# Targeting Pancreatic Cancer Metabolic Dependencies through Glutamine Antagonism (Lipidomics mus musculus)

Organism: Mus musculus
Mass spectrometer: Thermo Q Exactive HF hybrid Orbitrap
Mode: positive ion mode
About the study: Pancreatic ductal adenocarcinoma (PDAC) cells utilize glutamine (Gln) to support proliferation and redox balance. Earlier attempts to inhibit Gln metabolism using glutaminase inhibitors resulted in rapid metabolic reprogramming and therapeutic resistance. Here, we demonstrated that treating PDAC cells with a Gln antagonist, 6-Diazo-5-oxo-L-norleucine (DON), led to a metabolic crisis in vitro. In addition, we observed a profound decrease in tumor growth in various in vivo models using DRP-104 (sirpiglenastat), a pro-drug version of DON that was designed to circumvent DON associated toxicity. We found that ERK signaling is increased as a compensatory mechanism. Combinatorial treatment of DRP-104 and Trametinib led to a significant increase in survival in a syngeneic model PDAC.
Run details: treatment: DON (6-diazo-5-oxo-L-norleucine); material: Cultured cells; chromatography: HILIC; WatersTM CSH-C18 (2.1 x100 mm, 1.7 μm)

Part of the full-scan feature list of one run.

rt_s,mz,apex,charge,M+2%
289,482.2232,1.3e4,-,-
289,631.4548,1.3e4,-,-
291,496.3786,1.2e5,1,-
291,548.9163,1.3e4,-,-
291,437.2875,1.2e4,-,-
292,420.3947,1.3e5,1,-
292,425.3236,1.2e5,1,-
292,384.3234,8.3e4,-,-
292,403.3417,6.7e4,1,-
292,385.3316,4.0e4,1,-
292,449.4466,2.6e4,-,-
292,435.4308,2.1e4,-,-
292,521.1183,1.4e4,-,-
293,433.3788,4.4e4,1,-
293,409.2299,2.3e4,-,-
293,595.9315,1.9e4,-,-
293,491.4319,1.7e4,-,-
293,619.8824,1.3e4,-,-
293,491.2330,1.2e4,-,-
294,437.3236,3.3e4,1,-
294,387.2844,3.2e4,-,-
294,426.4667,2.8e4,-,-
294,540.3169,2.2e4,1,-
294,354.2487,1.3e4,-,-
294,435.2954,1.2e4,1,-
296,381.2762,1.3e5,1,11
296,450.2797,7.8e4,1,-
296,485.2518,6.1e4,1,-
296,473.2648,4.6e4,1,-
296,360.3470,3.2e4,-,-
296,592.2113,2.9e4,1,-
296,441.2885,2.9e4,1,-
296,538.1449,2.8e4,1,-
296,508.2382,2.7e4,-,-
296,755.5798,2.6e4,1,-
296,447.3056,2.4e4,-,-
296,507.2339,2.4e4,-,-
296,448.3273,2.4e4,1,-
296,425.2579,1.7e4,-,-
296,523.2919,1.4e4,-,-
296,535.2579,1.2e4,-,-
297,445.1203,1.7e4,-,-
297,418.3104,1.5e4,-,-
297,657.4705,1.2e4,-,-
298,427.3394,9.0e4,1,-
298,512.4786,7.4e4,1,-
298,526.4942,4.8e4,1,-
298,401.3413,2.5e4,-,-
298,758.2223,1.5e4,1,-
300,405.3572,2.5e4,-,-
300,370.3312,1.5e4,-,-
301,362.3053,4.7e4,1,-
301,520.3688,3.9e4,1,-
301,504.3372,1.5e4,-,-
302,399.3577,1.9e4,-,-
302,551.8954,1.6e4,-,-
302,593.9062,1.6e4,-,-
304,420.3948,3.1e4,-,-
304,384.3236,2.3e4,-,-
308,611.1848,2.2e4,-,-
308,622.4450,1.4e4,-,-
310,401.3416,7.5e4,1,-
311,381.2977,6.0e4,1,-
311,393.4204,2.9e4,-,-
314,522.3771,3.1e4,1,-
314,500.3948,2.3e4,-,-
314,369.3477,2.0e4,-,-
317,353.3027,1.1e5,1,-
317,358.3080,3.5e4,-,-
317,407.3132,1.5e4,-,-
317,359.2403,1.3e4,-,-
318,429.2402,1.0e5,1,9
318,492.4048,9.8e4,1,-
318,464.3735,5.3e4,-,-
318,803.5435,5.3e4,1,-
318,450.3574,4.3e4,1,-
318,360.3108,2.1e4,-,-
318,648.4601,2.0e4,1,-
318,702.2141,1.8e4,1,-
318,490.3894,1.6e4,-,-
318,425.3779,1.4e4,-,-
318,550.2177,1.3e4,-,-
319,436.3422,4.3e4,1,-
319,454.2926,2.2e4,-,-
319,429.0890,1.6e4,-,-
321,588.4469,2.5e4,-,-
323,884.5438,7.0e4,-,-
323,554.9060,2.5e4,-,-
325,423.3228,9.2e4,-,-
325,783.5740,7.7e4,1,-
325,434.3344,6.5e4,-,-
325,490.3378,2.6e4,-,-
325,421.3220,2.5e4,-,-
326,432.3321,1.0e5,-,-
326,434.3237,9.8e4,-,-
326,423.2640,8.7e4,-,-
326,671.4497,7.9e4,-,-
326,378.2481,7.7e4,-,-
326,456.1920,6.8e4,-,-
326,823.6574,6.4e4,-,-
